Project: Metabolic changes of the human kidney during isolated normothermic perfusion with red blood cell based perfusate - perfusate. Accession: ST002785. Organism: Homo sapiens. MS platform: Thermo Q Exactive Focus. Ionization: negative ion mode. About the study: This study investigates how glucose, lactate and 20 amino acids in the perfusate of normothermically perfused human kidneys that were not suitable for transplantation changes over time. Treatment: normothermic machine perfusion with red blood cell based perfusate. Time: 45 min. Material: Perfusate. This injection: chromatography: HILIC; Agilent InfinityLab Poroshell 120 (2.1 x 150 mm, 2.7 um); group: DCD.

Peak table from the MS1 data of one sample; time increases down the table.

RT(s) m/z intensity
1426 219.175 2.0e5
1426 305.081 1.9e5
1426 229.050 1.2e5
1426 187.051 1.1e5
1426 137.024 1.0e5
1426 135.895 9.6e4
1426 109.040 9.2e4
1426 87.045 8.4e4
1426 138.013 7.2e4
1426 123.056 6.7e4
1426 96.977 6.2e4
1426 152.035 5.6e4
1426 197.060 5.3e4
1426 86.025 4.9e4
1426 132.900 4.9e4
1426 397.108 4.4e4
1426 106.041 4.0e4
1426 84.009 3.7e4
1426 118.030 3.7e4
1426 289.087 3.7e4
1426 381.113 3.4e4
1426 101.981 3.3e4
1426 149.061 3.2e4
1427 162.913 1.7e5
1427 85.999 1.4e5
1427 201.906 1.3e5
1427 83.025 9.1e4
1427 138.019 4.7e4
1427 434.052 4.4e4
1427 123.988 3.4e4
1427 247.990 3.2e4
1427 448.999 3.1e4
1428 124.984 2.3e5
1428 162.913 1.9e5
1428 243.899 1.1e5
1428 284.958 9.9e4
1428 115.921 9.0e4
1428 159.919 8.4e4
1428 244.897 8.0e4
1428 257.939 6.4e4
1428 281.983 5.6e4
1428 245.894 4.8e4
1428 163.912 3.9e4
1428 166.014 3.9e4
1428 177.908 3.6e4
